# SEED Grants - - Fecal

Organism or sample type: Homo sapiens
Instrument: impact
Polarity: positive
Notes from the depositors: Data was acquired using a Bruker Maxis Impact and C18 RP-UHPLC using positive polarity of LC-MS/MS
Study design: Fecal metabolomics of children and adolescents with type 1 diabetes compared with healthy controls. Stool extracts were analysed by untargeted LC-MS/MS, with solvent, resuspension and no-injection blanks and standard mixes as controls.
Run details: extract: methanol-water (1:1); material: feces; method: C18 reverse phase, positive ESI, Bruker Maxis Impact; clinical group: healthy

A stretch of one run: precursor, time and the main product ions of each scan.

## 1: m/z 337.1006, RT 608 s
strong (>30%): 337.101
medium (5-30%): 335.177

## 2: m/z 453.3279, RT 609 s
strong (>30%): 187.035
medium (5-30%): 188.038 205.045 453.328

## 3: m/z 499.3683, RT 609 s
strong (>30%): 217.117 499.369
medium (5-30%): 90.976 158.962 187.036 201.086 215.100 216.106 218.121 226.948 478.427 480.469 496.395 496.438 496.566 497.310 497.406 497.449

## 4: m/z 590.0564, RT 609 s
strong (>30%): 590.058
medium (5-30%): 305.168 587.419 588.434
weak (<5%): 142.936 277.142 303.154 303.190 304.157 306.170 333.198 457.315 570.708 571.057 587.542 587.628 587.873 588.541

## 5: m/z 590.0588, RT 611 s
strong (>30%): 590.058
medium (5-30%): 587.422 588.430
weak (<5%): 142.938 277.138 303.155 305.169 306.173 389.247 457.327 587.544 588.549

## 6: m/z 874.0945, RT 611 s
strong (>30%): 874.093
medium (5-30%): 872.583
weak (<5%): 117.088 447.287 505.331 563.373 621.405 679.448 844.570 845.071 871.607

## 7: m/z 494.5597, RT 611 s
strong (>30%): 187.035 476.419 494.560
medium (5-30%): 188.037 453.326 454.331 477.424
weak (<5%): 90.978 158.963 205.044 242.280 264.267 270.313 455.332 476.312 476.362 478.421 492.412

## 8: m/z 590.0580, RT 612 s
strong (>30%): 590.057
weak (<5%): 142.938 305.170 389.246 563.363 587.418 587.541 587.622 588.429 588.541

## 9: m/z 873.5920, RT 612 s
strong (>30%): 873.591
weak (<5%): 186.122 505.326 563.369 621.405 679.448 737.490 853.575

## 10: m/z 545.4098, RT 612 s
strong (>30%): 233.112 545.408
medium (5-30%): 234.115 261.143 262.146 263.158 543.394
weak (<5%): 231.097 235.125 251.122 259.125 291.189

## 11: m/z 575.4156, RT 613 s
strong (>30%): 575.417
medium (5-30%): 164.919 261.142 265.136 275.123 573.403
weak (<5%): 108.086 142.938 261.106 289.135 291.194 319.185 337.102 571.717 572.047 572.436 573.343 573.843

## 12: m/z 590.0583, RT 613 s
strong (>30%): 590.058
weak (<5%): 142.937 305.168 389.246 587.426 587.542 588.431

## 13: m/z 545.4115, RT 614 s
strong (>30%): 233.112 545.409
medium (5-30%): 234.117 235.127 261.142 263.158 543.396
weak (<5%): 251.122 259.127 262.148 291.191

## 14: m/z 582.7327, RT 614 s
strong (>30%): 117.090 142.938 164.919 175.132 351.222 380.244 389.246 409.263 438.280 447.286 467.303 496.327 580.378 580.438
medium (5-30%): 301.175 313.193 505.328 579.452

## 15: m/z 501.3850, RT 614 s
strong (>30%): 501.384
medium (5-30%): 90.976 158.962 226.950 488.419
weak (<5%): 270.277 466.397 467.403 480.475

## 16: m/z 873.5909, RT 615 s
strong (>30%): 873.591
weak (<5%): 447.287 505.326 563.367 621.408 737.489

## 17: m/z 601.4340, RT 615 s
strong (>30%): 317.168 319.184 601.437
medium (5-30%): 318.172 320.187 321.233 443.348 599.426
weak (<5%): 315.151 317.112 532.463 598.399 598.460

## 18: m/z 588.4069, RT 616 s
strong (>30%): 305.166 333.198 389.244 409.263 438.284 447.287 505.325 563.369 585.435 586.429
medium (5-30%): 301.173 303.148 313.194 331.206 371.242 380.243 467.301

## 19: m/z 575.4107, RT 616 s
strong (>30%): 573.408 575.414
medium (5-30%): 117.091 157.120 164.918 261.140 265.138 337.099 412.363 572.427 573.343
weak (<5%): 99.081 108.084 142.937 289.174 291.188 437.250 447.295

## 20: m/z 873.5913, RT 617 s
strong (>30%): 873.591
weak (<5%): 389.247 447.285 505.327 563.368 621.409 679.449

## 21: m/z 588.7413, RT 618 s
strong (>30%): 305.168
medium (5-30%): 277.138 301.172 303.153 306.169 333.198 389.246 438.282 447.283 467.302 505.328 563.361 585.354 585.435 586.439

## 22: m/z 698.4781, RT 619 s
strong (>30%): 698.478
medium (5-30%): 414.295 417.218
weak (<5%): 147.115 158.078 226.948 255.204 339.264 415.207 415.298 627.425 682.686 695.440 695.477 695.527 696.547 696.594 696.781

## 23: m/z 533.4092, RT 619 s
strong (>30%): 531.381 533.410
medium (5-30%): 264.264 265.270 516.411 530.379 530.416
weak (<5%): 249.139 252.261 262.249 282.279 516.455 531.264

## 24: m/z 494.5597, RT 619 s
strong (>30%): 494.560
medium (5-30%): 476.419 477.421
weak (<5%): 90.976 133.022 158.964 187.035 189.087 264.266 282.275 478.424 491.440 492.377 492.413

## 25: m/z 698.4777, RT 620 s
strong (>30%): 698.478
medium (5-30%): 414.292 417.219
weak (<5%): 158.079 201.160 255.210 321.249 339.262 415.300 418.224 419.244 497.354 627.424 628.430 695.529 696.581 696.786 696.937

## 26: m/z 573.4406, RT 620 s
strong (>30%): 261.143 573.443
medium (5-30%): 262.145
weak (<5%): 289.173 411.358 571.425

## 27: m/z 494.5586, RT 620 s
strong (>30%): 494.559
medium (5-30%): 133.023 476.418 477.422
weak (<5%): 90.975 187.031 226.946 242.281 243.277 264.264 409.297 478.426 492.411

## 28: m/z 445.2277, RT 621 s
strong (>30%): 402.369 443.328
medium (5-30%): 147.115 161.130 179.066 259.026 315.092 369.349 385.342 389.161 403.370 407.323 425.334 442.439 443.440 445.223
weak (<5%): 121.102 175.147

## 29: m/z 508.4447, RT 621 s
strong (>30%): 488.419 490.432 508.446
medium (5-30%): 142.936 264.266 489.420 491.439 506.429
weak (<5%): 236.240 282.277 492.440 505.328 506.561

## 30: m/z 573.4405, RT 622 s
strong (>30%): 261.143 573.440
medium (5-30%): 262.146 289.176 571.425
weak (<5%): 263.148 317.201
